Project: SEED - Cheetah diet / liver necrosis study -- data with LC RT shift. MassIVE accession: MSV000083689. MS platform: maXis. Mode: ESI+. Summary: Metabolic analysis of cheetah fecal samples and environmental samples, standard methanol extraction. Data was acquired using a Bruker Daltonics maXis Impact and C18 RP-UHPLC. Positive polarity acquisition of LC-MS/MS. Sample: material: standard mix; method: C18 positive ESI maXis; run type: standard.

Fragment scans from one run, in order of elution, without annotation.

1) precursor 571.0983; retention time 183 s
156.010 3
226.026 3
279.092 6
293.015 15
294.015 4
301.072 100
302.074 18
303.066 8
308.979 3
371.060 3

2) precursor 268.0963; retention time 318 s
184.111 78
185.116 12
195.006 3
212.106 53
213.107 10
268.096 100

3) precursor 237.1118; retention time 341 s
98.983 11
103.006 17
184.110 56
190.046 12
212.106 100

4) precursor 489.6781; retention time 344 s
268.096 51
269.100 9
305.082 9
314.086 29
319.097 23
328.101 54
333.112 50
342.117 100
343.120 11
388.107 9

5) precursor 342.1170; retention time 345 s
212.108 17
268.096 100
269.099 20
298.073 10
314.087 9
316.085 13
328.102 14
333.109 8
334.095 11
342.117 9

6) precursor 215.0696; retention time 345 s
74.933 10
82.981 6
97.993 7
103.002 9
156.082 7
168.083 5
184.112 100
185.115 22
212.108 97
213.113 19

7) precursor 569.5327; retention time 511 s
99.061 5
117.036 8
181.086 6
184.892 13
237.107 8
267.121 5
313.288 5
317.249 7
551.516 11
569.533 100

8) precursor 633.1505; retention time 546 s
224.065 4
225.060 3
283.048 3
285.006 3
299.063 3
301.061 3
355.072 4
356.068 4
357.067 9
633.151 100

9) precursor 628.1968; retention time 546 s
223.062 47
225.042 26
266.998 25
281.050 17
285.008 38
299.061 35
355.069 100
356.071 34
359.029 22
371.097 17

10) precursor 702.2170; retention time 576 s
223.063 91
285.010 46
299.058 45
341.020 34
355.072 100
356.070 60
359.027 48
371.100 27
373.096 25
429.093 35

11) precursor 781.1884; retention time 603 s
80.946 3
287.011 2
299.058 3
301.057 2
355.066 5
357.065 4
358.067 3
359.031 2
361.024 2
781.189 100

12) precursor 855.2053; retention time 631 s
223.063 11
299.059 15
355.070 34
356.071 17
357.067 30
358.069 10
371.101 12
372.100 10
373.096 13
855.210 100

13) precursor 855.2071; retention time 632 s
225.039 11
285.007 9
299.061 10
301.061 9
355.073 24
356.070 19
357.069 20
358.067 13
429.094 10
855.205 100

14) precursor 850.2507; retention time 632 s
223.063 19
281.048 19
297.080 17
299.061 28
355.068 100
356.068 31
357.066 17
359.028 30
371.099 32
429.086 23

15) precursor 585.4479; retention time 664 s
80.946 3
107.966 4
123.041 5
191.028 3
197.079 5
209.078 5
267.120 4
529.387 6
582.364 13
585.449 100

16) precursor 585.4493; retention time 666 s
80.948 15
123.041 7
195.095 5
239.087 7
283.116 5
309.129 5
321.126 6
529.382 8
582.373 16
585.447 100

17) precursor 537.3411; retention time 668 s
107.966 10
123.041 10
132.987 10
158.961 12
181.085 11
193.081 11
282.276 11
318.795 14
535.325 11
537.339 100

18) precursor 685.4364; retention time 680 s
685.436 100

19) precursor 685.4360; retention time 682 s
685.436 100

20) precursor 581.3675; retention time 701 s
80.946 12
90.976 15
137.056 13
158.965 19
226.951 11
578.656 16
579.306 13
579.358 12
579.663 14
581.366 100

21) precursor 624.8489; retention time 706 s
158.963 10
216.920 4
226.949 8
237.112 3
477.987 5
540.002 12
541.010 4
558.023 4
622.029 100
623.033 13

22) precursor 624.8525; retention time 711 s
90.975 5
158.962 6
177.088 4
216.920 7
226.949 10
477.989 5
540.008 14
621.429 4
622.027 100
623.034 26

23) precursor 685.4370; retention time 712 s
123.041 3
132.986 3
158.963 3
175.035 3
216.923 13
218.920 4
226.951 9
683.451 8
683.594 3
685.435 100

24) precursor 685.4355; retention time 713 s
90.977 5
123.041 4
158.962 4
216.922 9
218.916 6
226.949 9
284.909 5
683.345 4
683.639 4
685.435 100

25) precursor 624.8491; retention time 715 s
158.963 9
216.922 8
226.949 9
393.969 3
455.989 4
477.986 4
540.008 10
558.014 4
622.028 100
623.031 13

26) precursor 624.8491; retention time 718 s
90.976 5
158.963 8
216.923 8
226.953 9
415.970 3
477.989 3
540.009 10
558.018 4
622.031 100
623.031 15

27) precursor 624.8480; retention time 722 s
90.975 4
158.963 7
216.922 6
226.951 12
237.108 3
477.989 4
540.009 8
621.422 3
622.028 100
623.033 21

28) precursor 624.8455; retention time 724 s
90.977 6
158.962 8
216.923 9
218.919 4
226.950 13
475.994 5
477.991 4
540.003 10
622.029 100
623.033 23
